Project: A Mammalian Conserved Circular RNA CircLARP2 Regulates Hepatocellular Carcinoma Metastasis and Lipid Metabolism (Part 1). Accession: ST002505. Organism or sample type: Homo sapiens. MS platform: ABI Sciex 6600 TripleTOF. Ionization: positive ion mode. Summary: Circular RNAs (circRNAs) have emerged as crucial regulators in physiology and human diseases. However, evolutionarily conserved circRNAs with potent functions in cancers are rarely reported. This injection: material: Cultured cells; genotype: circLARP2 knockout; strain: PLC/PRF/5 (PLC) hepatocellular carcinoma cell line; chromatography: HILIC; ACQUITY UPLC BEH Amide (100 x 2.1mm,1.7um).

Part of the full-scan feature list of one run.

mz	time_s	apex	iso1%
1626.1807	591	2.5e6	141
1555.1500	592	3.8e6	-
1505.1327	593	1.5e7	44
1482.0450	593	8.7e6	86
1532.0604	593	8.4e6	123
1508.1339	593	8.1e6	104
1222.8455	593	6.9e6	87
840.5865	593	5.3e6	49
1637.2060	593	4.2e6	-
1541.1470	593	2.8e6	-
651.5332	593	9.2e6	37
1602.1812	593	8.6e6	108
1535.1608	593	7.3e6	-
1436.0996	593	6.9e6	108
1466.1118	593	6.1e6	77
736.5258	593	4.4e6	-
617.5488	593	3.6e6	-
330.2783	593	2.7e6	-
301.8343	594	7.9e6	-
301.8264	594	7.4e6	-
738.5387	594	5.6e6	-
832.5825	594	2.5e6	-
1500.1342	595	1.8e7	96
1504.1300	596	1.8e7	-
1476.1316	596	1.2e7	73
1432.1074	596	7.7e6	96
1554.1469	596	3.8e6	-
1512.1353	597	2.5e7	107
704.5553	597	8.6e6	47
1408.1064	597	7.3e6	97
1438.1176	597	2.5e7	89
1458.1209	597	8.5e6	88
1515.0679	597	8.1e6	-
771.5097	597	6.1e6	-
1451.1208	597	3.5e6	-
781.5905	597	3.5e6	-
778.5937	598	4.0e6	-
655.5640	598	3.0e6	-
1384.1081	598	2.4e6	-
508.2815	599	1.7e7	24
1533.1051	599	1.2e7	-
1441.0742	599	6.9e6	-
762.5393	599	5.4e6	-
1410.1171	599	4.5e6	-
217.8768	599	2.5e6	-
1464.1265	600	1.3e7	-
1484.1365	600	8.7e6	-
1541.1079	600	7.9e6	79
1558.1539	600	7.5e6	-
1464.0421	600	6.6e6	134
1507.0878	600	3.7e6	-
364.2601	601	2.0e7	28
1538.1500	601	1.9e7	111
770.5080	601	1.0e7	-
1509.1336	601	5.6e6	-
730.5143	601	2.6e6	-
1556.1616	601	9.0e6	-
266.2837	601	8.9e6	-
354.2785	601	3.9e6	-
1522.0551	602	1.8e7	92
1491.0562	602	6.9e6	-
743.6132	602	3.2e6	-
292.2990	602	2.7e6	-
1464.1420	603	1.9e7	72
1518.1468	603	1.7e7	106
1520.0947	603	1.7e7	96
1564.1657	603	1.1e7	106
301.8255	603	8.7e6	-
1466.0823	603	5.3e6	108
699.5137	603	4.1e6	-
1560.1348	603	3.8e6	-
1585.1612	603	3.8e6	-
1569.1647	603	2.5e6	-
339.2889	603	2.4e6	-
269.2105	603	1.6e6	-
778.5361	604	1.4e7	48
1489.1448	604	1.2e7	-
1549.0779	604	6.5e6	-
1590.1790	604	3.0e6	-
282.2783	604	2.2e6	-
633.5226	604	2.6e7	51
506.4923	604	1.7e7	37
1557.1633	604	9.3e6	-
813.6079	604	9.3e6	-
1546.1274	604	9.0e6	97
1582.1733	604	5.1e6	90
796.5237	604	4.8e6	-
524.5028	604	3.7e6	-
1544.1621	605	1.3e7	122
698.5107	605	7.8e6	-
804.5511	605	4.9e6	67
795.5669	605	3.2e6	-
728.5206	605	3.2e6	-
1503.1525	607	1.4e7	-
1510.1564	607	1.1e7	-
848.6148	607	6.4e6	-
390.2759	607	5.8e6	-
704.5224	607	3.2e6	-
1450.1182	607	2.3e6	108
1434.1240	607	1.8e7	74
